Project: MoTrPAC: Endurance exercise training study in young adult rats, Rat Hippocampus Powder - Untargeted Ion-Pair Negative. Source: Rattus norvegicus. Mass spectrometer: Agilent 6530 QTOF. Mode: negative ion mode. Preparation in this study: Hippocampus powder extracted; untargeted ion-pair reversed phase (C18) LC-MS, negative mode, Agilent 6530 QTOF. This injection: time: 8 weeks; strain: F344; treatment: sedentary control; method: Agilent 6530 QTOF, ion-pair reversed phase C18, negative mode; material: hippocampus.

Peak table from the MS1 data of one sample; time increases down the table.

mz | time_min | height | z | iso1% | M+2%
116.928 | 12.05 | 9.8e2 | - | - | -
432.272 | 12.10 | 2.0e3 | 1 | 34 | -
401.899 | 12.12 | 1.7e3 | - | - | -
1141.343 | 12.13 | 2.2e3 | 1 | 76 | 34
836.149 | 12.13 | 1.8e3 | 1 | 47 | -
1163.323 | 12.13 | 1.4e3 | 1 | 78 | 53
357.313 | 12.13 | 1.3e3 | - | - | -
808.598 | 12.15 | 1.1e3 | - | - | -
316.921 | 12.17 | 2.4e3 | - | - | -
996.741 | 12.17 | 2.2e3 | - | - | -
231.944 | 12.18 | 1.6e3 | - | - | -
387.026 | 12.18 | 1.3e3 | - | - | -
595.994 | 12.20 | 8.9e2 | - | - | -
469.030 | 12.22 | 1.7e3 | - | - | -
554.007 | 12.22 | 1.3e3 | - | - | -
551.034 | 12.22 | 1.1e3 | - | - | -
633.036 | 12.22 | 1.1e3 | - | - | -
143.991 | 12.22 | 1.0e3 | - | - | -
427.354 | 12.23 | 1.0e3 | - | - | -
474.982 | 12.23 | 9.1e2 | - | - | -
463.013 | 12.25 | 2.2e3 | 1 | 28 | -
465.987 | 12.25 | 1.9e3 | - | - | -
389.241 | 12.25 | 1.5e3 | - | - | -
669.007 | 12.25 | 1.5e3 | - | - | -
589.979 | 12.25 | 1.4e3 | - | - | -
547.991 | 12.25 | 1.4e3 | - | - | -
141.018 | 12.25 | 9.5e2 | - | - | -
299.008 | 12.25 | 9.4e2 | - | - | -
507.975 | 12.27 | 1.4e3 | - | - | -
665.963 | 12.27 | 1.3e3 | - | - | -
456.996 | 12.27 | 1.1e3 | - | - | -
671.980 | 12.27 | 1.0e3 | - | - | -
709.021 | 12.27 | 9.7e2 | - | - | -
711.995 | 12.27 | 8.9e2 | - | - | -
627.018 | 12.28 | 2.3e3 | - | - | -
505.001 | 12.28 | 1.7e3 | - | - | -
381.010 | 12.28 | 1.5e3 | - | - | -
580.990 | 12.28 | 1.2e3 | - | - | -
374.992 | 12.28 | 1.2e3 | - | - | -
217.003 | 12.28 | 1.1e3 | - | - | -
219.979 | 12.28 | 1.0e3 | - | - | -
498.986 | 12.28 | 9.7e2 | - | - | -
785.004 | 12.28 | 9.5e2 | - | - | -
468.961 | 12.28 | 9.2e2 | - | - | -
545.017 | 12.30 | 2.4e3 | - | - | -
538.999 | 12.30 | 1.9e3 | - | - | -
629.994 | 12.30 | 1.4e3 | - | - | -
119.036 | 12.30 | 1.1e3 | - | - | -
632.967 | 12.30 | 1.1e3 | - | - | -
623.976 | 12.30 | 1.1e3 | - | - | -
587.005 | 12.32 | 2.2e3 | 1 | 25 | -
621.001 | 12.32 | 1.2e3 | - | - | -
510.952 | 12.32 | 1.0e3 | - | - | -
430.330 | 12.33 | 1.8e3 | - | - | -
703.004 | 12.33 | 1.1e3 | - | - | -
225.927 | 12.35 | 2.7e3 | - | - | -
583.965 | 12.37 | 9.3e2 | - | - | -
422.999 | 12.38 | 1.2e3 | - | - | -
820.769 | 12.40 | 1.0e3 | - | - | -
1181.372 | 12.42 | 9.7e2 | - | - | -
414.261 | 12.47 | 2.7e3 | 1 | 36 | -
911.469 | 12.47 | 9.5e2 | - | - | -
748.154 | 12.48 | 9.3e2 | - | - | -
592.957 | 12.55 | 9.1e2 | - | - | -
294.984 | 12.57 | 1.6e3 | - | - | -
735.791 | 12.57 | 1.1e3 | - | - | -
879.891 | 12.62 | 1.1e3 | - | - | -
1033.989 | 12.65 | 9.1e2 | - | - | -
484.375 | 12.68 | 9.3e2 | - | - | -
327.194 | 12.70 | 1.5e3 | - | - | -
613.012 | 12.72 | 9.3e2 | - | - | -
511.018 | 12.73 | 9.7e2 | - | - | -
905.744 | 12.75 | 9.5e2 | - | - | -
577.031 | 12.77 | 1.2e3 | - | - | -
663.022 | 12.77 | 1.1e3 | - | - | -
483.317 | 12.77 | 9.6e2 | - | - | -
990.726 | 12.77 | 8.9e2 | - | - | -
641.033 | 12.78 | 9.6e2 | - | - | -
595.022 | 12.80 | 1.3e3 | - | - | -
131.945 | 12.80 | 9.9e2 | - | - | -
619.036 | 12.80 | 9.3e2 | - | - | -
741.034 | 12.82 | 1.1e3 | - | - | -
707.034 | 12.82 | 1.0e3 | - | - | -
655.034 | 12.82 | 8.8e2 | - | - | -
551.032 | 12.83 | 1.1e3 | - | - | -
645.034 | 12.83 | 1.1e3 | - | - | -
595.030 | 12.83 | 9.9e2 | - | - | -
695.027 | 12.83 | 9.5e2 | - | - | -
785.037 | 12.85 | 9.0e2 | - | - | -
327.197 | 12.87 | 1.1e3 | - | - | -
629.026 | 12.87 | 1.1e3 | - | - | -
721.031 | 12.87 | 1.0e3 | - | - | -
759.049 | 12.87 | 9.2e2 | - | - | -
425.338 | 12.87 | 9.0e2 | - | - | -
659.046 | 12.87 | 8.8e2 | - | - | -
679.039 | 12.88 | 1.0e3 | - | - | -
633.035 | 12.88 | 9.6e2 | - | - | -
623.038 | 12.88 | 9.4e2 | - | - | -
655.046 | 12.90 | 1.1e3 | - | - | -
773.025 | 12.90 | 9.3e2 | - | - | -
745.054 | 12.92 | 9.9e2 | - | - | -
547.025 | 12.92 | 9.1e2 | - | - | -
645.020 | 12.93 | 1.1e3 | - | - | -
697.043 | 12.93 | 9.3e2 | - | - | -
755.044 | 12.95 | 1.0e3 | - | - | -
835.042 | 12.95 | 9.9e2 | - | - | -
829.058 | 12.95 | 8.8e2 | - | - | -
625.032 | 12.97 | 1.1e3 | - | - | -
725.042 | 12.97 | 1.0e3 | - | - | -
554.007 | 12.97 | 8.9e2 | - | - | -
733.047 | 12.98 | 1.2e3 | - | - | -
636.012 | 12.98 | 1.0e3 | - | - | -
711.028 | 12.98 | 1.0e3 | - | - | -
519.019 | 12.98 | 9.8e2 | - | - | -
805.034 | 12.98 | 9.7e2 | - | - | -
613.041 | 12.98 | 9.6e2 | - | - | -
569.032 | 12.98 | 9.5e2 | - | - | -
575.036 | 12.98 | 9.3e2 | - | - | -
868.058 | 12.98 | 9.0e2 | - | - | -
717.033 | 12.98 | 8.8e2 | - | - | -
558.327 | 13.00 | 2.5e3 | 1 | 30 | -
797.033 | 13.00 | 1.5e3 | - | - | -
755.035 | 13.00 | 1.1e3 | - | - | -
623.048 | 13.00 | 1.0e3 | - | - | -
701.030 | 13.00 | 1.0e3 | 1 | 64 | -
551.027 | 13.02 | 1.4e3 | - | - | -
681.029 | 13.02 | 1.3e3 | - | - | -
555.353 | 13.02 | 1.3e3 | - | - | -
676.039 | 13.02 | 1.0e3 | - | - | -
643.026 | 13.02 | 1.0e3 | - | - | -
428.275 | 13.02 | 9.7e2 | - | - | -
655.028 | 13.03 | 1.5e3 | - | - | -
601.019 | 13.03 | 1.2e3 | - | - | -
633.030 | 13.05 | 1.5e3 | - | - | -
735.045 | 13.05 | 1.2e3 | - | - | -
691.026 | 13.05 | 1.1e3 | - | - | -
729.041 | 13.05 | 1.1e3 | - | - | -
671.035 | 13.05 | 1.0e3 | - | - | -
739.036 | 13.07 | 1.5e3 | - | - | -
835.048 | 13.07 | 1.3e3 | - | - | -
713.052 | 13.07 | 1.1e3 | - | - | -
696.035 | 13.07 | 1.0e3 | - | - | -
717.050 | 13.08 | 1.4e3 | - | - | -
401.339 | 13.08 | 1.3e3 | - | - | -
645.029 | 13.08 | 1.3e3 | - | - | -
677.026 | 13.08 | 1.2e3 | - | - | -
589.032 | 13.08 | 1.1e3 | - | - | -
143.992 | 13.08 | 9.9e2 | - | - | -
843.045 | 13.10 | 1.1e3 | - | - | -
829.036 | 13.10 | 9.8e2 | - | - | -
851.042 | 13.10 | 9.6e2 | - | - | -
601.033 | 13.11 | 1.5e3 | - | - | -
859.038 | 13.11 | 1.4e3 | - | - | -
763.050 | 13.11 | 1.3e3 | - | - | -
743.029 | 13.11 | 1.2e3 | - | - | -
385.270 | 13.11 | 1.1e3 | - | - | -
689.032 | 13.11 | 1.1e3 | - | - | -
591.019 | 13.11 | 9.3e2 | - | - | -
721.044 | 13.13 | 1.3e3 | - | - | -
1038.018 | 13.13 | 1.0e3 | - | - | -
675.038 | 13.15 | 2.1e3 | - | - | -
673.042 | 13.15 | 1.6e3 | - | - | -
621.037 | 13.15 | 1.5e3 | - | - | -
853.051 | 13.15 | 1.4e3 | - | - | -
665.036 | 13.15 | 1.3e3 | - | - | -
661.033 | 13.15 | 1.3e3 | - | - | -
749.053 | 13.15 | 1.2e3 | - | - | -
795.033 | 13.15 | 1.2e3 | - | - | -
793.051 | 13.15 | 1.1e3 | - | - | -
647.040 | 13.15 | 1.1e3 | - | - | -
627.026 | 13.15 | 1.1e3 | - | - | -
635.037 | 13.15 | 1.1e3 | - | - | -
788.040 | 13.15 | 9.8e2 | - | - | -
378.154 | 13.16 | 2.2e3 | - | - | -
356.172 | 13.16 | 2.1e3 | - | - | -
293.177 | 13.16 | 2.0e3 | - | - | -
755.048 | 13.16 | 1.8e3 | - | - | -
657.042 | 13.16 | 1.6e3 | - | - | -
671.035 | 13.16 | 1.5e3 | - | - | -
375.179 | 13.16 | 1.4e3 | - | - | -
827.036 | 13.16 | 1.3e3 | - | - | -
817.040 | 13.16 | 1.1e3 | - | - | -
825.034 | 13.16 | 9.9e2 | - | - | -
722.038 | 13.16 | 9.4e2 | - | - | -
779.050 | 13.18 | 1.5e3 | - | - | -
725.046 | 13.18 | 1.4e3 | - | - | -
679.042 | 13.18 | 1.3e3 | - | - | -
815.040 | 13.18 | 1.2e3 | - | - | -
573.029 | 13.18 | 9.0e2 | - | - | -
867.044 | 13.20 | 1.6e3 | - | - | -
623.019 | 13.20 | 1.3e3 | - | - | -
776.057 | 13.20 | 1.2e3 | - | - | -
883.044 | 13.20 | 1.2e3 | - | - | -
913.055 | 13.20 | 1.1e3 | - | - | -
575.033 | 13.20 | 9.5e2 | - | - | -
705.040 | 13.21 | 1.6e3 | - | - | -
653.043 | 13.21 | 1.4e3 | - | - | -
699.039 | 13.21 | 1.4e3 | - | - | -
631.033 | 13.21 | 1.4e3 | - | - | -
651.034 | 13.21 | 1.4e3 | - | - | -
583.035 | 13.21 | 1.4e3 | - | - | -
293.175 | 13.21 | 1.0e3 | - | - | -
935.050 | 13.21 | 9.6e2 | - | - | -
774.043 | 13.21 | 9.2e2 | - | - | -
683.045 | 13.23 | 1.9e3 | - | - | -
641.035 | 13.23 | 1.5e3 | - | - | -
865.042 | 13.23 | 1.1e3 | - | - | -
706.031 | 13.23 | 9.8e2 | - | - | -
589.041 | 13.23 | 9.3e2 | - | - | -
797.033 | 13.25 | 1.4e3 | - | - | -
827.046 | 13.25 | 1.4e3 | - | - | -
587.024 | 13.25 | 1.3e3 | - | - | -
871.052 | 13.25 | 1.2e3 | - | - | -
947.054 | 13.25 | 1.1e3 | - | - | -
887.057 | 13.25 | 9.6e2 | - | - | -
959.060 | 13.25 | 9.0e2 | - | - | -
741.044 | 13.26 | 1.8e3 | - | - | -
821.037 | 13.26 | 1.8e3 | - | - | -
711.044 | 13.26 | 1.6e3 | - | - | -
601.036 | 13.26 | 1.5e3 | - | - | -
799.049 | 13.26 | 1.5e3 | - | - | -
639.031 | 13.26 | 1.4e3 | - | - | -
891.052 | 13.26 | 1.2e3 | - | - | -
867.059 | 13.26 | 1.2e3 | - | - | -
899.042 | 13.26 | 1.2e3 | - | - | -
724.057 | 13.26 | 1.1e3 | - | - | -
575.017 | 13.26 | 9.9e2 | - | - | -
1038.020 | 13.28 | 1.8e3 | - | - | -
643.040 | 13.28 | 1.8e3 | - | - | -
913.036 | 13.28 | 1.2e3 | - | - | -
833.032 | 13.28 | 1.2e3 | - | - | -
750.046 | 13.28 | 1.0e3 | - | - | -
545.013 | 13.28 | 9.7e2 | - | - | -
555.015 | 13.28 | 9.2e2 | - | - | -
638.035 | 13.28 | 9.1e2 | - | - | -
551.032 | 13.30 | 2.1e3 | - | - | -
711.030 | 13.30 | 1.8e3 | - | - | -
881.055 | 13.30 | 1.7e3 | 1 | 52 | -
685.042 | 13.30 | 1.6e3 | - | - | -
611.024 | 13.30 | 1.5e3 | - | - | -
705.050 | 13.30 | 1.5e3 | - | - | -
657.031 | 13.30 | 1.4e3 | - | - | -
911.063 | 13.30 | 1.3e3 | - | - | -
591.029 | 13.30 | 1.3e3 | - | - | -
953.055 | 13.30 | 1.2e3 | - | - | -
937.054 | 13.30 | 1.1e3 | - | - | -
704.043 | 13.30 | 1.1e3 | - | - | -
579.028 | 13.30 | 1.1e3 | - | - | -
545.028 | 13.30 | 1.0e3 | - | - | -
766.062 | 13.30 | 9.0e2 | - | - | -
727.032 | 13.31 | 1.9e3 | - | - | -
759.044 | 13.31 | 1.8e3 | - | - | -
775.037 | 13.31 | 1.7e3 | - | - | -
691.049 | 13.31 | 1.6e3 | 1 | 55 | -
743.054 | 13.31 | 1.4e3 | - | - | -
907.056 | 13.31 | 1.3e3 | - | - | -
849.044 | 13.31 | 1.2e3 | - | - | -
933.064 | 13.31 | 1.1e3 | - | - | -
955.049 | 13.31 | 1.1e3 | - | - | -
617.024 | 13.31 | 1.0e3 | - | - | -
802.050 | 13.31 | 9.5e2 | - | - | -
969.067 | 13.31 | 8.9e2 | - | - | -
869.049 | 13.33 | 1.9e3 | - | - | -
587.015 | 13.33 | 1.2e3 | - | - | -
603.028 | 13.33 | 1.2e3 | - | - | -
897.034 | 13.33 | 1.1e3 | - | - | -
563.030 | 13.33 | 1.0e3 | - | - | -
800.042 | 13.33 | 1.0e3 | - | - | -
630.024 | 13.33 | 9.2e2 | - | - | -
752.055 | 13.33 | 9.0e2 | - | - | -
749.055 | 13.35 | 1.7e3 | - | - | -
721.044 | 13.35 | 1.6e3 | - | - | -
659.029 | 13.35 | 1.6e3 | - | - | -
795.025 | 13.35 | 1.6e3 | - | - | -
511.018 | 13.35 | 1.5e3 | - | - | -
887.048 | 13.35 | 1.4e3 | - | - | -
625.040 | 13.35 | 1.3e3 | - | - | -
686.043 | 13.35 | 1.0e3 | - | - | -
679.040 | 13.36 | 1.8e3 | - | - | -
672.050 | 13.36 | 1.0e3 | - | - | -
703.041 | 13.38 | 1.9e3 | - | - | -
697.038 | 13.38 | 1.7e3 | - | - | -
849.058 | 13.38 | 1.6e3 | 1 | 65 | -
593.027 | 13.38 | 1.5e3 | - | - | -
627.032 | 13.38 | 1.5e3 | - | - | -
621.023 | 13.38 | 1.3e3 | - | - | -
638.025 | 13.38 | 1.2e3 | - | - | -
554.008 | 13.38 | 1.1e3 | - | - | -
949.058 | 13.38 | 1.0e3 | - | - | -
834.053 | 13.38 | 9.7e2 | - | - | -
616.027 | 13.38 | 9.1e2 | - | - | -
955.068 | 13.38 | 8.9e2 | - | - | -
717.032 | 13.40 | 2.0e3 | - | - | -
771.053 | 13.40 | 1.7e3 | - | - | -
831.052 | 13.40 | 1.7e3 | - | - | -
879.067 | 13.40 | 1.4e3 | - | - | -
515.016 | 13.40 | 1.1e3 | - | - | -
826.032 | 13.40 | 1.1e3 | - | - | -
995.061 | 13.40 | 9.1e2 | - | - | -
693.043 | 13.41 | 2.1e3 | - | - | -
733.040 | 13.41 | 2.0e3 | - | - | -
601.024 | 13.41 | 1.8e3 | - | - | -
753.045 | 13.41 | 1.8e3 | - | - | -
661.038 | 13.41 | 1.8e3 | - | - | -
623.029 | 13.41 | 1.7e3 | - | - | -
861.068 | 13.41 | 1.7e3 | 1 | 71 | -
893.059 | 13.41 | 1.6e3 | 1 | 43 | -
575.026 | 13.41 | 1.2e3 | - | - | -
680.042 | 13.41 | 1.2e3 | - | - | -
636.017 | 13.41 | 1.1e3 | - | - | -
567.017 | 13.41 | 1.0e3 | - | - | -
872.052 | 13.41 | 9.8e2 | - | - | -
596.015 | 13.41 | 9.6e2 | - | - | -
577.010 | 13.41 | 9.0e2 | - | - | -
717.047 | 13.43 | 2.3e3 | - | - | -
693.033 | 13.43 | 1.8e3 | - | - | -
783.054 | 13.43 | 1.8e3 | - | - | -
619.027 | 13.43 | 1.6e3 | - | - | -
903.041 | 13.43 | 1.3e3 | 1 | 54 | -
514.288 | 13.43 | 1.3e3 | - | - | -
939.061 | 13.43 | 1.2e3 | - | - | -
537.344 | 13.43 | 1.0e3 | - | - | -
799.044 | 13.45 | 2.0e3 | - | - | -
673.038 | 13.45 | 1.8e3 | - | - | -
803.041 | 13.45 | 1.8e3 | - | - | -
625.033 | 13.45 | 1.5e3 | - | - | -
653.039 | 13.45 | 1.5e3 | - | - | -
635.027 | 13.45 | 1.4e3 | - | - | -
449.150 | 13.45 | 1.2e3 | - | - | -
700.052 | 13.45 | 1.2e3 | - | - | -
941.085 | 13.45 | 1.2e3 | - | - | -
798.043 | 13.45 | 1.1e3 | - | - | -
929.049 | 13.45 | 1.0e3 | - | - | -
842.054 | 13.45 | 9.3e2 | - | - | -
695.032 | 13.46 | 2.6e3 | - | - | -
739.043 | 13.46 | 2.2e3 | - | - | -
555.354 | 13.46 | 2.2e3 | - | - | -
665.040 | 13.46 | 2.1e3 | - | - | -
863.065 | 13.46 | 1.8e3 | - | - | -
647.035 | 13.46 | 1.7e3 | - | - | -
659.039 | 13.46 | 1.7e3 | - | - | -
865.057 | 13.46 | 1.6e3 | - | - | -
915.056 | 13.46 | 1.6e3 | - | - | -
472.004 | 13.46 | 1.5e3 | - | - | -
593.021 | 13.46 | 1.5e3 | - | - | -
611.032 | 13.46 | 1.4e3 | - | - | -
667.042 | 13.46 | 1.3e3 | - | - | -
682.030 | 13.46 | 1.2e3 | - | - | -
823.048 | 13.48 | 2.4e3 | - | - | -
755.046 | 13.48 | 2.2e3 | - | - | -
735.045 | 13.48 | 2.0e3 | - | - | -
665.029 | 13.48 | 2.0e3 | - | - | -
761.050 | 13.48 | 2.0e3 | - | - | -
767.051 | 13.48 | 1.9e3 | - | - | -
837.050 | 13.48 | 1.9e3 | - | - | -
643.033 | 13.48 | 1.8e3 | - | - | -
853.048 | 13.48 | 1.8e3 | 1 | 68 | 107
731.040 | 13.48 | 1.7e3 | - | - | -
873.046 | 13.48 | 1.6e3 | - | - | -
458.238 | 13.48 | 1.6e3 | - | - | -
857.043 | 13.48 | 1.6e3 | - | - | -
845.062 | 13.48 | 1.6e3 | - | - | -
597.025 | 13.48 | 1.5e3 | 1 | 46 | 90
885.047 | 13.48 | 1.5e3 | - | - | -
768.045 | 13.48 | 1.3e3 | - | - | -
905.060 | 13.48 | 1.2e3 | 1 | 75 | 93
605.028 | 13.48 | 1.2e3 | - | - | -
802.064 | 13.48 | 1.1e3 | - | - | -
945.068 | 13.48 | 1.1e3 | - | - | -
632.027 | 13.48 | 1.0e3 | - | - | -
553.020 | 13.48 | 9.2e2 | - | - | -
733.033 | 13.50 | 2.6e3 | - | - | -
721.053 | 13.50 | 2.3e3 | - | - | -
677.035 | 13.50 | 2.2e3 | 1 | 60 | -
809.047 | 13.50 | 2.2e3 | 1 | 75 | -
633.034 | 13.50 | 2.1e3 | 1 | 44 | -
316.921 | 13.50 | 2.1e3 | - | - | -
675.040 | 13.50 | 2.0e3 | 1 | 70 | -
765.052 | 13.50 | 2.0e3 | - | - | -
651.026 | 13.50 | 1.9e3 | - | - | -
825.057 | 13.50 | 1.9e3 | - | - | -
883.058 | 13.50 | 1.8e3 | - | - | -
667.028 | 13.50 | 1.6e3 | - | - | -
641.034 | 13.50 | 1.6e3 | - | - | -
917.060 | 13.50 | 1.5e3 | - | - | -
899.051 | 13.50 | 1.5e3 | - | - | -
871.053 | 13.50 | 1.5e3 | - | - | -
649.028 | 13.50 | 1.5e3 | - | - | -
812.048 | 13.50 | 1.4e3 | - | - | -
905.047 | 13.50 | 1.4e3 | - | - | -
738.062 | 13.50 | 1.3e3 | - | - | -
617.026 | 13.50 | 1.3e3 | - | - | -
901.050 | 13.50 | 1.2e3 | - | - | -
684.038 | 13.50 | 1.2e3 | - | - | -
670.038 | 13.50 | 1.2e3 | - | - | -
949.047 | 13.50 | 1.1e3 | - | - | -
656.038 | 13.50 | 1.0e3 | - | - | -
694.049 | 13.50 | 1.0e3 | - | - | -
947.057 | 13.50 | 1.0e3 | - | - | -
816.051 | 13.50 | 1.0e3 | - | - | -
